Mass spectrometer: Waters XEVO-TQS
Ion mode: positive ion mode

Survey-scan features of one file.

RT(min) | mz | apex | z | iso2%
5.26 | 123.606 | 4.6e6 | - | -
5.26 | 152.664 | 4.4e6 | - | -
5.26 | 406.445 | 3.9e6 | - | -
5.26 | 149.080 | 3.7e6 | - | -
5.26 | 174.042 | 3.5e6 | - | -
5.26 | 160.665 | 3.1e6 | - | -
5.26 | 363.369 | 3.1e6 | - | -
5.26 | 71.954 | 2.9e6 | - | -
5.26 | 406.701 | 2.6e6 | - | -
5.26 | 160.729 | 2.6e6 | - | -
5.26 | 98.324 | 2.5e6 | - | -
5.28 | 151.384 | 7.2e6 | - | -
5.28 | 122.070 | 4.3e6 | - | -
5.28 | 121.814 | 4.3e6 | - | -
5.28 | 122.518 | 3.9e6 | - | -
5.28 | 124.310 | 3.8e6 | - | -
5.28 | 134.935 | 3.6e6 | - | -
5.28 | 151.128 | 3.6e6 | - | -
5.28 | 124.438 | 3.6e6 | - | -
5.28 | 363.753 | 3.6e6 | - | -
5.28 | 55.632 | 3.6e6 | - | -
5.28 | 135.255 | 3.4e6 | - | -
5.28 | 80.786 | 3.3e6 | - | -
5.28 | 118.613 | 3.0e6 | - | -
5.28 | 123.478 | 2.9e6 | - | -
5.28 | 385.643 | 2.8e6 | - | -
5.28 | 406.573 | 2.6e6 | - | -
5.28 | 150.808 | 2.6e6 | - | -
5.28 | 120.918 | 2.4e6 | - | -
5.30 | 405.805 | 7.3e6 | - | -
5.30 | 122.710 | 6.6e6 | - | -
5.30 | 122.838 | 6.5e6 | - | -
5.30 | 123.222 | 6.2e6 | - | -
5.30 | 123.030 | 6.1e6 | - | -
5.30 | 405.676 | 5.9e6 | - | -
5.30 | 405.997 | 5.8e6 | - | -
5.30 | 122.646 | 5.7e6 | - | -
5.30 | 122.774 | 5.6e6 | - | -
5.30 | 124.246 | 5.4e6 | - | -
5.30 | 123.990 | 5.1e6 | - | -
5.30 | 123.542 | 4.6e6 | - | -
5.30 | 135.127 | 4.0e6 | - | -
5.30 | 405.484 | 3.9e6 | - | -
5.30 | 363.817 | 3.7e6 | - | -
5.30 | 385.899 | 3.7e6 | - | -
5.30 | 134.743 | 3.6e6 | - | -
5.30 | 134.807 | 3.3e6 | - | -
5.30 | 86.099 | 3.2e6 | - | -
5.30 | 120.854 | 2.9e6 | - | -
5.30 | 364.073 | 2.8e6 | - | -
5.30 | 134.487 | 2.8e6 | - | -
5.31 | 123.094 | 7.1e6 | - | -
5.31 | 405.932 | 6.4e6 | - | -
5.31 | 152.408 | 6.3e6 | - | -
5.31 | 405.740 | 6.2e6 | - | -
5.31 | 406.125 | 5.6e6 | - | -
5.31 | 124.182 | 5.4e6 | - | -
5.31 | 122.902 | 5.4e6 | - | -
5.31 | 406.253 | 5.3e6 | - | -
5.31 | 123.158 | 5.3e6 | - | -
5.31 | 122.006 | 4.5e6 | - | -
5.31 | 134.679 | 4.2e6 | - | -
5.31 | 405.612 | 4.1e6 | - | -
5.31 | 386.027 | 3.9e6 | - | -
5.31 | 363.945 | 3.9e6 | - | -
5.31 | 134.871 | 3.9e6 | - | -
5.31 | 149.144 | 3.6e6 | - | -
5.31 | 174.682 | 3.3e6 | - | -
5.31 | 125.398 | 3.2e6 | - | -
5.31 | 134.551 | 3.1e6 | - | -
5.31 | 67.665 | 3.1e6 | - | -
5.31 | 385.515 | 3.1e6 | - | -
5.31 | 363.561 | 2.9e6 | - | -
5.31 | 137.623 | 2.9e6 | - | -
5.31 | 113.045 | 2.9e6 | - | -
5.31 | 132.631 | 2.7e6 | - | -
5.31 | 304.676 | 2.4e6 | - | -
5.31 | 85.203 | 2.2e6 | - | -
5.33 | 406.060 | 6.0e6 | - | -
5.33 | 405.868 | 5.5e6 | - | -
5.33 | 406.317 | 4.8e6 | - | -
5.33 | 406.189 | 4.4e6 | - | -
5.33 | 405.548 | 3.7e6 | - | -
5.33 | 364.009 | 3.5e6 | - | -
5.33 | 84.179 | 3.1e6 | - | -
5.33 | 112.981 | 2.9e6 | - | -
5.33 | 132.887 | 2.9e6 | - | -
5.33 | 148.632 | 2.8e6 | - | -
5.33 | 364.137 | 2.7e6 | - | -
5.33 | 154.648 | 2.5e6 | - | -
5.33 | 82.131 | 2.4e6 | - | -
5.35 | 363.881 | 3.6e6 | - | -
5.35 | 132.759 | 3.6e6 | - | -
5.35 | 385.707 | 3.4e6 | - | -
5.35 | 174.234 | 2.4e6 | - | -
5.36 | 122.966 | 6.2e6 | - | -
5.36 | 406.381 | 4.4e6 | - | -
5.36 | 57.937 | 3.5e6 | - | -
5.36 | 363.625 | 3.3e6 | - | -
5.36 | 279.842 | 2.5e6 | - | -
